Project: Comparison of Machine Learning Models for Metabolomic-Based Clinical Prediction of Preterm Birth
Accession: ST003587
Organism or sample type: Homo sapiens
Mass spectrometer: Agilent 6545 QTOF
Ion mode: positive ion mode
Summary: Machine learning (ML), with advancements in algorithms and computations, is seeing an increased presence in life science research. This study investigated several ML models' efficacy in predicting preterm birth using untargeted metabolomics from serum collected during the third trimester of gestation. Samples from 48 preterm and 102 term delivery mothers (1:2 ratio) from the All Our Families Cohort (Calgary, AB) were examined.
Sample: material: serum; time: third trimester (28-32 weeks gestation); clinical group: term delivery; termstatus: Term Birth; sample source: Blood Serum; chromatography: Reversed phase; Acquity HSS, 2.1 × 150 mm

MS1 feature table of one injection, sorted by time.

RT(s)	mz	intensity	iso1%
246	115.040	8.1e2	-
246	640.359	1.3e3	21
246	127.039	1.0e3	-
246	113.023	8.6e2	-
247	185.078	2.4e3	-
247	219.098	8.5e2	-
247	138.054	6.3e2	-
247	289.124	4.5e3	11
247	542.299	9.3e2	-
247	142.976	8.6e2	-
247	504.266	7.7e2	-
248	317.206	1.8e3	19
248	260.165	1.7e3	-
248	243.138	1.5e3	-
248	227.125	9.9e2	-
248	286.106	9.5e2	-
248	126.059	8.7e2	-
248	281.094	6.0e2	-
248	127.056	3.0e3	-
248	123.080	2.7e3	11
248	243.083	1.7e3	-
248	121.101	1.4e3	-
248	163.112	6.1e2	-
248	601.318	2.1e3	-
248	161.561	2.0e3	-
248	441.245	1.0e3	-
248	254.136	9.3e2	-
249	344.193	3.0e3	18
249	203.138	1.6e3	-
249	95.049	9.9e2	-
249	209.127	9.8e2	-
249	177.100	7.8e2	-
249	153.090	6.1e2	-
249	251.124	2.7e3	-
249	141.091	1.6e3	-
249	201.110	8.6e2	-
249	371.225	6.3e2	-
249	602.321	6.0e2	-
250	127.074	1.2e3	-
250	112.533	9.0e2	-
250	366.237	4.1e3	20
250	245.186	3.9e3	11
250	221.128	2.5e3	14
250	189.050	2.4e3	-
250	205.084	9.5e2	-
250	753.447	6.0e2	-
251	253.153	1.9e3	-
251	183.033	1.2e3	-
251	309.081	6.9e2	-
251	255.083	6.2e2	-
251	305.146	5.9e2	-
251	207.108	2.5e3	-
251	152.036	9.6e2	-
251	364.221	6.4e2	-
251	172.549	5.9e2	-
251	372.497	1.2e3	63
251	580.313	9.0e2	-
251	671.378	6.3e2	-
252	263.051	3.2e3	14
252	180.065	1.4e3	-
252	839.450	1.3e3	46
252	135.080	1.0e3	-
252	223.059	7.4e2	-
252	149.023	7.0e2	-
252	333.146	3.9e3	15
252	626.350	3.2e3	28
252	160.133	2.8e3	-
252	105.033	2.0e3	-
252	165.051	1.7e3	-
252	550.259	1.1e3	57
252	114.128	1.0e3	-
252	202.047	8.1e2	-
252	125.059	7.6e2	-
252	197.115	3.1e3	12
252	218.063	7.9e2	-
253	227.150	7.6e2	-
253	191.029	7.1e2	-
253	350.206	6.1e2	-
253	291.167	8.6e2	-
254	193.143	2.1e3	-
254	407.187	1.6e3	-
254	128.049	5.9e2	-
254	301.094	1.6e3	-
254	312.137	1.2e3	-
254	778.444	7.2e2	-
254	415.511	3.8e3	61
254	123.080	3.4e3	9
254	148.562	1.9e3	-
254	402.862	1.8e3	72
254	622.762	1.4e3	67
254	625.771	1.0e3	80
254	362.239	7.6e2	-
255	235.094	3.7e3	12
255	402.234	3.1e3	20
255	217.097	2.0e3	-
255	311.885	1.8e3	25
255	521.748	1.6e3	52
255	797.439	9.9e2	38
255	908.506	6.8e2	48
255	453.243	6.5e2	-
